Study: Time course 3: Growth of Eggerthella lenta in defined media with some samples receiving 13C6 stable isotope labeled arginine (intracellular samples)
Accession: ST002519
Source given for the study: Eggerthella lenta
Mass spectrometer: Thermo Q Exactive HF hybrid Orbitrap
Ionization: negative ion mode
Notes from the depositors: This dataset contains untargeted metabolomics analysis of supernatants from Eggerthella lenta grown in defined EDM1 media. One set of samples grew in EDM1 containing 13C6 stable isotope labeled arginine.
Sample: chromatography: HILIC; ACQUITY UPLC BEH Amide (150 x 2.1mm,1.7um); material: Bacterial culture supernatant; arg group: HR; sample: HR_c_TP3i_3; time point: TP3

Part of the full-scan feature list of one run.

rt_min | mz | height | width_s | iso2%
6.78 | 132.868 | 9.2e4 | 4 | -
6.78 | 180.900 | 8.6e4 | 7 | -
6.78 | 161.914 | 7.7e4 | 3 | -
6.78 | 275.880 | 6.9e4 | 4 | -
6.78 | 229.874 | 6.9e4 | 3 | -
6.78 | 225.897 | 6.5e4 | 7 | -
6.78 | 312.837 | 6.3e4 | 3 | -
6.78 | 316.833 | 6.2e4 | 4 | -
6.78 | 224.827 | 6.1e4 | 3 | -
6.78 | 294.831 | 5.9e4 | 3 | -
6.78 | 321.904 | 5.7e4 | 3 | -
6.78 | 313.838 | 4.2e4 | 4 | -
6.78 | 189.862 | 4.2e4 | 6 | -
6.78 | 171.932 | 4.2e4 | 5 | -
6.78 | 285.909 | 4.2e4 | 3 | -
6.78 | 235.828 | 4.1e4 | 4 | -
6.78 | 165.023 | 3.8e4 | 9 | -
6.78 | 196.877 | 3.7e4 | 5 | -
6.78 | 148.919 | 3.6e4 | 3 | -
6.78 | 327.860 | 3.4e4 | 3 | -
6.78 | 198.865 | 3.0e4 | 3 | -
6.78 | 239.903 | 2.8e4 | 5 | -
6.78 | 184.877 | 2.6e4 | 5 | -
6.78 | 237.825 | 2.0e4 | 5 | -
6.78 | 178.051 | 1.9e4 | 42 | -
6.78 | 229.901 | 1.4e4 | 3 | -
6.79 | 215.877 | 1.6e5 | 3 | -
6.79 | 114.934 | 1.4e5 | 5 | -
6.79 | 177.903 | 1.4e5 | 4 | -
6.79 | 137.892 | 1.0e5 | 4 | -
6.79 | 98.025 | 1.0e5 | 9 | -
6.79 | 174.926 | 9.3e4 | 5 | -
6.79 | 187.942 | 8.8e4 | 4 | -
6.79 | 160.936 | 7.8e4 | 4 | -
6.79 | 223.909 | 7.6e4 | 4 | -
6.79 | 201.859 | 7.5e4 | 4 | -
6.79 | 335.912 | 7.3e4 | 3 | -
6.79 | 124.991 | 6.3e4 | 3 | -
6.79 | 91.020 | 5.9e4 | 12 | -
6.79 | 202.929 | 5.0e4 | 4 | -
6.79 | 335.892 | 4.7e4 | 3 | -
6.79 | 135.903 | 4.1e4 | 5 | -
6.79 | 232.932 | 3.8e4 | 5 | -
6.79 | 273.891 | 3.7e4 | 3 | -
6.79 | 195.906 | 3.6e4 | 3 | -
6.79 | 178.903 | 2.7e4 | 4 | -
6.79 | 229.937 | 2.5e4 | 4 | -
6.79 | 141.031 | 2.4e4 | 5 | -
6.79 | 83.931 | 2.3e4 | 4 | -
6.79 | 130.937 | 2.3e4 | 7 | -
6.79 | 293.176 | 2.0e4 | 3 | -
6.79 | 123.009 | 1.8e4 | 16 | -
6.79 | 122.976 | 1.7e4 | 7 | -
6.79 | 128.062 | 1.6e4 | 5 | -
6.79 | 84.939 | 1.3e4 | 4 | -
6.80 | 132.900 | 1.6e5 | 4 | -
6.80 | 105.989 | 5.4e4 | 10 | -
6.80 | 183.934 | 3.7e4 | 3 | -
6.80 | 212.911 | 3.3e4 | 3 | -
6.80 | 97.931 | 3.2e4 | 5 | -
6.80 | 330.808 | 3.1e4 | 4 | -
6.81 | 287.044 | 1.1e5 | 3 | -
6.81 | 203.083 | 6.1e4 | 3 | -
6.81 | 200.890 | 5.1e4 | 2 | -
6.81 | 358.852 | 3.2e4 | 3 | -
6.81 | 120.928 | 2.7e4 | 2 | -
6.82 | 248.033 | 2.9e4 | 3 | -
6.82 | 538.738 | 1.4e4 | 3 | -
6.85 | 130.984 | 1.4e4 | 4 | -
6.85 | 129.373 | 1.2e4 | 6 | -
6.86 | 378.204 | 4.8e4 | 4 | -
6.86 | 202.929 | 4.7e4 | 5 | -
6.86 | 381.848 | 2.0e4 | 9 | -
6.86 | 758.671 | 1.6e4 | 5 | -
6.86 | 842.633 | 1.5e4 | 4 | -
6.86 | 720.687 | 1.3e4 | 7 | -
6.86 | 158.939 | 1.1e4 | 7 | -
6.87 | 759.671 | 2.6e4 | 5 | -
6.87 | 130.930 | 1.5e4 | 5 | -
6.87 | 130.986 | 1.5e4 | 2 | -
6.87 | 158.046 | 1.2e4 | 15 | -
6.88 | 128.009 | 1.4e4 | 12 | -
6.88 | 116.012 | 1.3e4 | 9 | -
6.90 | 382.842 | 1.1e5 | 9 | 13
6.90 | 716.691 | 8.1e4 | 7 | 56
6.90 | 800.652 | 5.4e4 | 6 | 75
6.90 | 884.614 | 3.3e4 | 6 | 80
6.90 | 843.632 | 2.2e4 | 4 | -
6.90 | 844.631 | 2.1e4 | 4 | -
6.90 | 552.764 | 1.6e4 | 8 | -
6.90 | 468.802 | 1.4e4 | 7 | -
6.90 | 98.907 | 1.2e4 | 5 | -
6.91 | 632.729 | 1.0e5 | 7 | 58
6.91 | 90.987 | 3.6e4 | 4 | -
6.91 | 636.726 | 1.4e4 | 7 | -
6.92 | 444.813 | 1.7e4 | 4 | -
6.92 | 540.736 | 1.2e4 | 5 | -
6.93 | 91.020 | 4.4e4 | 9 | -
6.95 | 442.813 | 2.7e4 | 12 | -
6.96 | 98.939 | 1.2e5 | 4 | -
6.96 | 214.049 | 5.4e4 | 4 | -
6.96 | 370.815 | 3.0e4 | 7 | -
6.96 | 490.730 | 1.5e4 | 9 | -
6.96 | 538.738 | 1.3e4 | 7 | -
6.96 | 299.138 | 1.3e4 | 3 | -
6.97 | 134.895 | 1.1e5 | 3 | -
6.97 | 186.023 | 7.9e4 | 4 | -
6.97 | 406.105 | 7.3e4 | 3 | -
6.97 | 213.010 | 5.6e4 | 4 | -
6.97 | 286.854 | 3.3e4 | 8 | -
6.97 | 96.970 | 2.8e4 | 7 | -
6.97 | 275.010 | 2.5e4 | 4 | -
6.97 | 454.777 | 2.1e4 | 7 | -
6.97 | 321.016 | 1.8e4 | 4 | -
6.98 | 165.023 | 5.0e4 | 5 | -
6.98 | 288.851 | 1.7e4 | 8 | -
6.98 | 406.769 | 1.7e4 | 8 | -
6.98 | 363.107 | 1.3e4 | 3 | -
6.98 | 317.021 | 1.2e4 | 4 | -
6.98 | 231.039 | 1.1e4 | 3 | -
6.98 | 447.069 | 1.1e4 | 3 | -
6.99 | 115.944 | 1.2e5 | 4 | -
6.99 | 144.957 | 6.0e4 | 4 | -
6.99 | 276.018 | 5.1e4 | 7 | -
6.99 | 368.813 | 2.5e4 | 7 | -
6.99 | 364.870 | 2.2e4 | 7 | -
6.99 | 120.928 | 1.8e4 | 12 | -
6.99 | 137.024 | 1.7e4 | 9 | -
6.99 | 445.941 | 1.3e4 | 5 | -
6.99 | 361.980 | 1.2e4 | 7 | -
7.01 | 115.898 | 1.4e5 | 4 | -
7.01 | 144.892 | 7.6e4 | 5 | -
7.01 | 358.852 | 4.8e4 | 10 | -
7.02 | 145.950 | 6.0e4 | 9 | -
7.02 | 115.916 | 4.8e4 | 9 | -
7.02 | 280.909 | 1.8e4 | 11 | -
7.02 | 245.875 | 1.6e4 | 8 | -
7.02 | 128.038 | 1.5e4 | 8 | -
7.02 | 218.964 | 1.4e4 | 8 | -
7.03 | 200.890 | 7.3e4 | 11 | -
7.03 | 172.958 | 2.6e4 | 10 | -
7.03 | 362.848 | 1.4e4 | 8 | -
7.04 | 180.931 | 1.9e4 | 12 | -
7.06 | 135.921 | 1.6e4 | 8 | -
7.06 | 369.870 | 1.2e4 | 8 | -
7.08 | 134.865 | 7.9e4 | 8 | -
7.08 | 162.940 | 4.2e4 | 7 | -
7.08 | 190.861 | 2.6e4 | 10 | -
7.08 | 276.890 | 2.4e4 | 8 | -
7.08 | 300.815 | 2.3e4 | 9 | -
7.08 | 162.839 | 2.0e4 | 7 | -
7.08 | 170.871 | 2.0e4 | 11 | -
7.08 | 348.822 | 1.8e4 | 8 | -
7.08 | 268.878 | 1.5e4 | 8 | -
7.08 | 86.000 | 1.5e4 | 26 | -
7.08 | 196.947 | 1.4e4 | 14 | -
7.08 | 161.903 | 1.3e4 | 7 | -
7.08 | 215.869 | 1.3e4 | 16 | -
7.09 | 132.868 | 9.2e4 | 7 | -
7.09 | 165.894 | 6.4e4 | 17 | -
7.09 | 180.900 | 5.4e4 | 22 | -
7.09 | 100.930 | 4.7e4 | 11 | -
7.09 | 194.924 | 4.7e4 | 36 | -
7.09 | 188.933 | 3.0e4 | 29 | -
7.09 | 360.851 | 2.9e4 | 8 | -
7.09 | 192.900 | 2.6e4 | 5 | -
7.09 | 164.898 | 2.5e4 | 9 | -
7.09 | 189.932 | 2.3e4 | 26 | -
7.09 | 225.897 | 2.3e4 | 10 | -
7.09 | 419.853 | 1.9e4 | 5 | -
7.09 | 236.817 | 1.5e4 | 3 | -
7.09 | 120.908 | 1.3e4 | 4 | -
7.09 | 172.868 | 1.3e4 | 5 | -
7.09 | 194.898 | 1.3e4 | 4 | -
7.09 | 126.881 | 1.2e4 | 4 | -
7.10 | 144.955 | 1.1e5 | 4 | -
7.10 | 153.869 | 1.1e5 | 5 | -
7.10 | 132.900 | 8.2e4 | 33 | -
7.10 | 119.908 | 7.0e4 | 20 | -
7.10 | 137.892 | 6.1e4 | 32 | -
7.10 | 169.834 | 5.3e4 | 3 | -
7.10 | 167.837 | 4.9e4 | 3 | -
7.10 | 171.831 | 3.3e4 | 4 | -
7.10 | 148.919 | 3.1e4 | 24 | -
7.10 | 207.919 | 2.9e4 | 22 | -
7.10 | 217.880 | 2.7e4 | 11 | -
7.10 | 138.890 | 2.1e4 | 32 | -
7.10 | 182.897 | 1.9e4 | 22 | -
7.10 | 338.859 | 1.8e4 | 24 | -
7.10 | 160.842 | 1.6e4 | 9 | -
7.10 | 154.869 | 1.5e4 | 4 | -
7.10 | 326.816 | 1.5e4 | 7 | -
7.10 | 217.866 | 1.4e4 | 5 | -
7.10 | 318.782 | 1.3e4 | 4 | -
7.11 | 265.851 | 5.9e4 | 23 | -
7.11 | 272.820 | 4.5e4 | 13 | -
7.11 | 277.877 | 2.1e4 | 33 | -
7.11 | 219.950 | 1.5e4 | 27 | -
7.11 | 261.893 | 1.5e4 | 15 | -
7.11 | 118.918 | 1.3e4 | 4 | -
7.12 | 315.834 | 3.1e4 | 14 | -
7.13 | 183.082 | 1.1e4 | 12 | -
7.15 | 276.018 | 1.4e5 | 4 | -
7.15 | 232.931 | 9.4e4 | 4 | -
7.15 | 215.877 | 9.2e4 | 23 | -
7.15 | 213.010 | 6.6e4 | 3 | -
7.15 | 278.018 | 6.4e4 | 5 | -
7.15 | 202.929 | 5.1e4 | 18 | -
7.15 | 274.890 | 4.4e4 | 13 | -
7.15 | 97.931 | 3.7e4 | 20 | -
7.15 | 363.108 | 3.6e4 | 2 | -
7.15 | 83.931 | 3.4e4 | 22 | -
7.15 | 280.014 | 2.9e4 | 6 | -
7.15 | 255.927 | 2.7e4 | 5 | -
7.15 | 224.909 | 2.7e4 | 32 | -
7.15 | 119.924 | 2.5e4 | 33 | -
7.15 | 95.976 | 2.0e4 | 16 | -
7.15 | 168.981 | 2.0e4 | 37 | -
7.15 | 206.906 | 1.9e4 | 24 | -
7.15 | 128.072 | 1.7e4 | 17 | -
7.15 | 315.938 | 1.5e4 | 12 | -
7.15 | 211.886 | 1.4e4 | 28 | -
7.15 | 201.958 | 1.4e4 | 23 | -
7.15 | 186.934 | 1.4e4 | 4 | -
7.15 | 173.968 | 1.2e4 | 19 | -
7.15 | 144.433 | 1.1e4 | 8 | -
7.16 | 89.025 | 1.5e5 | 51 | -
7.16 | 174.926 | 1.1e5 | 28 | -
7.16 | 160.936 | 7.4e4 | 24 | -
7.16 | 105.989 | 6.1e4 | 15 | -
7.16 | 229.937 | 5.8e4 | 4 | -
7.16 | 94.981 | 5.1e4 | 9 | -
7.16 | 233.930 | 4.8e4 | 8 | -
7.16 | 214.880 | 4.2e4 | 23 | -
7.16 | 236.953 | 4.1e4 | 11 | -
7.16 | 275.010 | 3.8e4 | 3 | -
7.16 | 183.934 | 3.6e4 | 10 | -
7.16 | 175.925 | 3.1e4 | 18 | -
7.16 | 131.035 | 3.0e4 | 22 | -
7.16 | 122.976 | 2.8e4 | 42 | -
7.16 | 131.054 | 2.8e4 | 24 | -
7.16 | 133.051 | 2.7e4 | 8 | -
7.16 | 136.910 | 2.4e4 | 21 | -
7.16 | 135.902 | 2.4e4 | 20 | -
7.16 | 159.939 | 2.3e4 | 13 | -
7.16 | 195.914 | 2.2e4 | 9 | -
7.16 | 275.888 | 2.0e4 | 5 | -
7.16 | 248.922 | 2.0e4 | 6 | -
7.16 | 207.051 | 1.9e4 | 10 | -
7.16 | 130.937 | 1.7e4 | 28 | -
7.16 | 188.942 | 1.6e4 | 13 | -
7.16 | 336.859 | 1.6e4 | 14 | -
7.16 | 190.889 | 1.5e4 | 13 | -
7.16 | 342.878 | 1.5e4 | 11 | -
7.16 | 216.877 | 1.4e4 | 8 | -
7.16 | 265.956 | 1.3e4 | 12 | -
7.16 | 157.931 | 1.2e4 | 5 | -
7.16 | 173.884 | 1.2e4 | 18 | -
7.16 | 273.821 | 1.2e4 | 10 | -
7.17 | 84.939 | 2.3e4 | 28 | -
7.17 | 133.924 | 1.5e4 | 29 | -
7.17 | 147.947 | 1.3e4 | 10 | -
7.18 | 102.949 | 3.7e4 | 38 | -
7.18 | 334.892 | 2.4e4 | 22 | -
7.18 | 317.831 | 2.3e4 | 20 | -
7.18 | 174.930 | 1.9e4 | 22 | -
7.18 | 115.570 | 1.2e4 | 13 | -
7.19 | 255.822 | 7.5e4 | 18 | -
7.19 | 144.917 | 6.2e4 | 18 | -
7.19 | 259.816 | 4.5e4 | 4 | -
7.19 | 219.846 | 3.9e4 | 17 | -
7.19 | 101.924 | 2.1e4 | 35 | -
7.19 | 326.817 | 1.3e4 | 5 | -
7.19 | 279.857 | 1.1e4 | 12 | -
7.20 | 116.945 | 1.8e4 | 5 | -
7.21 | 199.851 | 7.4e4 | 24 | -
7.21 | 267.848 | 3.8e4 | 23 | -
7.21 | 327.860 | 1.8e4 | 15 | -
7.22 | 155.866 | 6.6e4 | 14 | -
7.22 | 115.913 | 2.8e4 | 13 | -
7.22 | 117.021 | 2.6e4 | 18 | -
7.22 | 218.854 | 2.5e4 | 22 | -
7.22 | 121.905 | 2.3e4 | 20 | -
7.22 | 145.931 | 2.2e4 | 31 | -
7.22 | 144.913 | 1.8e4 | 12 | -
7.22 | 170.833 | 1.7e4 | 20 | -
7.22 | 309.857 | 1.3e4 | 6 | -
7.22 | 156.866 | 1.2e4 | 5 | -
7.23 | 257.819 | 8.0e4 | 18 | -
7.23 | 171.832 | 3.3e4 | 9 | -
7.23 | 221.843 | 2.8e4 | 14 | -
7.23 | 116.934 | 2.6e4 | 6 | -
7.23 | 140.986 | 1.7e4 | 31 | -
7.23 | 92.929 | 1.5e4 | 10 | -
7.23 | 331.933 | 1.5e4 | 17 | -
7.23 | 113.007 | 1.3e4 | 16 | -
7.23 | 231.871 | 1.2e4 | 13 | -
7.24 | 161.914 | 1.5e5 | 28 | -
7.24 | 144.956 | 1.3e5 | 3 | -
7.24 | 115.899 | 1.2e5 | 3 | -
7.24 | 100.916 | 1.1e5 | 3 | -
7.24 | 144.893 | 7.7e4 | 3 | -
7.24 | 169.834 | 6.5e4 | 9 | -
7.24 | 167.837 | 4.7e4 | 10 | -
7.24 | 335.912 | 4.2e4 | 16 | -
7.24 | 325.863 | 3.9e4 | 24 | -
7.24 | 202.858 | 3.1e4 | 14 | -
7.24 | 162.914 | 2.1e4 | 14 | -
7.24 | 209.919 | 1.9e4 | 33 | -
7.24 | 246.847 | 1.4e4 | 9 | -
7.24 | 340.860 | 1.4e4 | 8 | -
7.24 | 281.950 | 1.3e4 | 16 | -
7.24 | 154.869 | 1.2e4 | 10 | -
7.24 | 292.837 | 1.1e4 | 7 | -
7.28 | 115.945 | 1.5e5 | 5 | -
7.28 | 229.874 | 3.6e4 | 33 | -
7.28 | 194.856 | 2.9e4 | 6 | -
7.28 | 136.863 | 2.8e4 | 11 | -
7.28 | 243.900 | 2.6e4 | 10 | -
7.28 | 277.829 | 2.3e4 | 16 | -
7.28 | 196.853 | 2.1e4 | 5 | -
7.28 | 174.864 | 2.1e4 | 10 | -
7.28 | 200.851 | 2.1e4 | 26 | -
7.28 | 388.842 | 1.8e4 | 16 | -
7.28 | 253.794 | 1.5e4 | 8 | -
7.28 | 232.826 | 1.3e4 | 9 | -
7.28 | 136.899 | 1.2e4 | 9 | -
7.28 | 334.798 | 1.2e4 | 20 | -
7.28 | 394.756 | 1.1e4 | 5 | -
7.29 | 132.868 | 8.8e4 | 10 | -
7.29 | 294.831 | 7.6e4 | 28 | -
7.29 | 236.817 | 3.5e4 | 12 | -
7.29 | 301.805 | 1.5e4 | 11 | -
7.30 | 156.030 | 1.8e4 | 44 | -
7.30 | 78.959 | 1.1e4 | 20 | -
7.31 | 144.891 | 1.3e5 | 14 | -
7.31 | 90.934 | 3.6e4 | 38 | -
7.31 | 311.834 | 3.2e4 | 23 | -
7.31 | 343.886 | 2.6e4 | 8 | -
7.31 | 262.912 | 1.9e4 | 27 | -
7.31 | 245.895 | 1.4e4 | 9 | -
7.32 | 192.929 | 1.2e5 | 37 | -
7.32 | 201.859 | 1.1e5 | 21 | -
7.32 | 234.820 | 1.0e5 | 11 | -
7.32 | 198.864 | 4.8e4 | 20 | -
7.32 | 217.854 | 4.7e4 | 24 | -
7.32 | 245.849 | 3.8e4 | 20 | -
7.32 | 372.808 | 2.9e4 | 21 | -
7.32 | 353.915 | 2.6e4 | 9 | -
7.32 | 96.960 | 2.5e4 | 27 | -
7.32 | 261.851 | 2.1e4 | 23 | -
7.32 | 235.820 | 2.0e4 | 11 | -
7.32 | 307.881 | 1.8e4 | 14 | -
7.32 | 345.883 | 1.7e4 | 9 | -
7.32 | 307.856 | 1.7e4 | 12 | -
7.32 | 434.808 | 1.5e4 | 9 | -
7.32 | 145.891 | 1.4e4 | 36 | -
7.32 | 105.019 | 1.1e4 | 4 | -
7.34 | 363.944 | 2.7e4 | 6 | -
7.34 | 242.854 | 2.2e4 | 24 | -
7.34 | 214.860 | 2.1e4 | 23 | -
7.34 | 386.842 | 1.9e4 | 24 | -
7.35 | 128.009 | 1.8e4 | 37 | -
7.35 | 173.922 | 1.4e4 | 15 | -
7.36 | 275.880 | 4.8e4 | 28 | -
7.36 | 75.009 | 4.0e4 | 25 | -
7.36 | 80.975 | 2.4e4 | 30 | -
7.36 | 145.416 | 1.4e4 | 7 | -
7.36 | 188.888 | 1.3e4 | 13 | -
7.36 | 144.434 | 1.2e4 | 10 | -
7.37 | 144.955 | 1.3e5 | 10 | -
7.37 | 117.925 | 1.2e5 | 33 | -
7.37 | 100.937 | 1.1e5 | 19 | -
7.37 | 118.927 | 1.1e5 | 34 | -
7.37 | 144.929 | 9.1e4 | 5 | -
7.37 | 144.930 | 8.5e4 | 27 | -
7.37 | 100.937 | 8.1e4 | 9 | -
7.37 | 293.974 | 7.4e4 | 3 | -
7.37 | 143.916 | 6.2e4 | 29 | -
7.37 | 295.975 | 4.2e4 | 4 | -
7.37 | 292.967 | 2.8e4 | 3 | -
7.37 | 216.877 | 1.4e4 | 5 | -
7.37 | 337.888 | 1.3e4 | 12 | -
7.37 | 281.950 | 1.3e4 | 12 | -
7.37 | 194.956 | 1.2e4 | 15 | -
7.37 | 113.948 | 1.2e4 | 21 | -
7.37 | 187.098 | 1.1e4 | 5 | -
7.37 | 217.880 | 1.1e4 | 3 | -
7.38 | 148.044 | 2.8e4 | 5 | -
7.39 | 100.649 | 1.5e4 | 20 | -
7.40 | 178.903 | 3.6e4 | 10 | -
7.40 | 157.931 | 2.8e4 | 9 | -
7.40 | 117.042 | 2.7e4 | 25 | -
7.40 | 336.892 | 2.4e4 | 15 | -
7.40 | 284.841 | 1.9e4 | 25 | -
7.40 | 160.061 | 1.8e4 | 7 | -
7.40 | 132.030 | 1.6e4 | 49 | -
7.40 | 385.834 | 1.4e4 | 12 | -
7.40 | 101.220 | 1.4e4 | 32 | -
7.40 | 307.897 | 1.3e4 | 13 | -
